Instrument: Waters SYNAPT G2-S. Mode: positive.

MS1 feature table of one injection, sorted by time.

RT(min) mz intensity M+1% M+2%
0.17 214.954 4.6e2 - -
0.24 143.030 3.8e2 - -
0.46 760.224 4.4e2 - -
0.48 710.213 4.8e2 - -
0.49 684.195 8.3e2 - -
0.57 759.218 2.1e3 - -
0.57 832.238 1.9e3 84 76
0.57 760.216 1.7e3 47 20
0.57 149.023 6.0e2 - -
0.59 356.079 1.4e3 - -
0.59 685.201 1.3e3 - -
0.59 243.065 1.3e3 - -
0.59 299.054 1.1e3 - -
0.59 686.201 1.1e3 40 -
0.59 179.033 1.0e3 - -
0.59 215.070 1.0e3 - -
0.59 345.205 8.7e2 - -
0.59 253.049 8.2e2 - -
0.61 179.143 1.8e3 - -
0.61 248.164 1.3e3 - -
0.61 181.049 7.6e2 - -
0.61 349.200 5.8e2 - -
0.61 179.070 5.8e2 - -
0.61 249.110 5.8e2 - -
0.63 137.133 2.3e3 - -
0.63 139.112 2.0e3 - -
0.63 270.052 1.6e3 - -
0.63 146.096 1.3e3 - -
0.63 152.062 1.2e3 - -
0.63 273.111 9.0e2 - -
0.63 296.257 7.5e2 - -
0.63 137.023 5.4e2 - -
0.63 335.184 5.3e2 - -
0.64 230.118 2.3e3 - -
0.64 165.054 1.5e3 - -
0.64 204.102 1.4e3 - -
0.64 333.168 1.4e3 - -
0.64 299.091 1.4e3 - -
0.64 131.049 1.2e3 - -
0.64 245.010 1.0e3 - -
0.64 286.046 7.7e2 - -
0.64 261.184 5.3e2 - -
0.64 158.061 4.7e2 - -
0.66 275.091 2.2e3 - -
0.66 265.142 1.2e3 - -
0.66 267.157 1.2e3 - -
0.66 153.127 8.1e2 - -
0.66 153.070 4.6e2 - -
0.69 151.086 2.1e3 - -
0.69 347.185 2.0e3 - -
0.69 177.054 2.0e3 - -
0.69 315.085 1.7e3 - -
0.69 265.097 1.5e3 - -
0.69 117.057 1.1e3 - -
0.69 245.128 8.8e2 - -
0.69 610.182 8.2e2 52 41
0.69 213.111 5.7e2 - -
0.71 124.076 1.5e3 - -
0.71 289.069 1.4e3 - -
0.73 211.144 2.3e3 - -
0.73 125.071 2.2e3 - -
0.73 225.148 2.2e3 - -
0.73 127.087 2.1e3 - -
0.73 165.102 2.0e3 - -
0.73 206.081 1.8e3 - -
0.73 223.169 1.7e3 - -
0.73 207.113 1.6e3 - -
0.73 180.102 1.5e3 - -
0.73 201.163 1.5e3 - -
0.73 169.121 1.5e3 - -
0.73 245.117 1.4e3 - -
0.73 150.055 1.4e3 - -
0.73 187.112 1.4e3 - -
0.73 109.065 1.4e3 - -
0.73 139.087 1.3e3 - -
0.73 163.086 1.3e3 - -
0.73 363.179 1.1e3 - -
0.73 237.185 1.1e3 - -
0.73 179.118 9.9e2 - -
0.73 232.096 9.4e2 - -
0.73 181.133 8.4e2 - -
0.73 147.044 8.0e2 - -
0.75 190.086 2.3e3 - -
0.75 247.169 2.2e3 - -
0.75 321.130 2.2e3 - -
0.75 128.062 2.2e3 - -
0.75 160.076 2.2e3 - -
0.75 185.132 2.1e3 - -
0.75 236.129 2.1e3 - -
0.75 393.208 2.1e3 - -
0.75 195.101 2.1e3 - -
0.75 249.148 2.1e3 - -
0.75 253.142 2.1e3 - -
0.75 200.128 2.1e3 - -
0.75 114.066 2.1e3 - -
0.75 197.116 2.1e3 - -
0.75 151.075 2.1e3 - -
0.75 257.155 2.1e3 - -
0.75 201.127 2.0e3 - -
0.75 163.075 2.0e3 - -
0.75 215.141 2.0e3 - -
0.75 167.070 2.0e3 - -
0.75 217.157 2.0e3 - -
0.75 227.175 1.9e3 - -
0.75 229.158 1.9e3 - -
0.75 173.096 1.9e3 - -
0.75 177.091 1.8e3 - -
0.75 132.081 1.8e3 - -
0.75 199.146 1.8e3 - -
0.75 261.148 1.8e3 - -
0.75 239.148 1.8e3 - -
0.75 147.081 1.8e3 - -
0.75 171.116 1.8e3 - -
0.75 206.117 1.7e3 - -
0.75 195.138 1.7e3 - -
0.75 193.086 1.7e3 - -
0.75 143.085 1.7e3 - -
0.75 213.124 1.7e3 - -
0.75 209.116 1.7e3 - -
0.75 189.164 1.7e3 - -
0.75 195.114 1.7e3 - -
0.75 329.174 1.7e3 - -
0.75 126.055 1.7e3 - -
0.75 141.070 1.7e3 - -
0.75 222.149 1.6e3 - -
0.75 289.179 1.6e3 - -
0.75 189.103 1.6e3 - -
0.75 157.101 1.6e3 - -
0.75 129.069 1.6e3 - -
0.75 125.060 1.6e3 - -
0.75 117.070 1.6e3 - -
0.75 322.165 1.6e3 - -
0.75 213.160 1.6e3 - -
0.75 246.114 1.6e3 - -
0.75 277.143 1.5e3 - -
0.75 120.081 1.5e3 - -
0.75 296.186 1.5e3 - -
0.75 248.128 1.5e3 - -
0.75 220.133 1.5e3 - -
0.75 277.105 1.4e3 - -
0.75 115.054 1.4e3 - -
0.75 138.055 1.4e3 - -
0.75 212.127 1.4e3 - -
0.75 208.133 1.3e3 - -
0.75 264.160 1.3e3 - -
0.75 164.107 1.3e3 - -
0.75 282.171 1.3e3 - -
0.75 361.199 1.3e3 - -
0.75 263.127 1.3e3 - -
0.75 248.092 1.3e3 - -
0.75 243.138 1.3e3 - -
0.75 254.138 1.2e3 - -
0.75 210.112 1.2e3 - -
0.75 303.230 1.2e3 - -
0.75 193.097 1.2e3 - -
0.75 263.140 1.2e3 - -
0.75 250.109 1.2e3 - -
0.75 221.115 1.2e3 - -
0.75 233.117 1.1e3 - -
0.75 178.122 1.1e3 - -
0.75 149.071 1.1e3 - -
0.75 159.081 1.1e3 - -
0.75 138.091 1.1e3 - -
0.75 313.179 1.1e3 - -
0.75 194.081 1.1e3 - -
0.75 155.084 1.1e3 - -
0.75 259.168 1.1e3 - -
0.75 228.103 1.1e3 - -
0.76 286.200 2.2e3 - -
0.76 461.106 2.1e3 - -
0.76 370.221 2.0e3 - -
0.76 218.117 1.8e3 - -
0.76 267.171 1.7e3 - -
0.76 267.141 1.7e3 - -
0.76 363.215 1.6e3 - -
0.76 295.165 1.6e3 - -
0.76 126.091 1.4e3 - -
0.76 238.105 1.4e3 - -
0.76 251.127 1.3e3 - -
0.76 220.108 1.2e3 - -
0.76 287.197 8.7e2 - -
0.76 231.113 8.4e2 - -
0.76 224.164 7.3e2 - -
0.78 279.157 2.1e3 - -
0.78 396.236 1.9e3 - -
0.78 137.107 1.7e3 - -
0.78 191.081 1.6e3 - -
0.78 271.095 1.6e3 - -
0.78 172.096 1.4e3 - -
0.78 254.101 1.3e3 - -
0.78 100.076 1.3e3 - -
0.78 169.097 1.2e3 - -
0.78 397.145 9.3e2 - -
0.78 153.102 8.5e2 - -
0.78 180.066 8.2e2 - -
0.78 222.111 7.4e2 - -
0.78 221.129 7.2e2 - -
0.80 142.068 2.0e3 - -
0.80 236.092 1.8e3 - -
0.80 128.070 1.4e3 - -
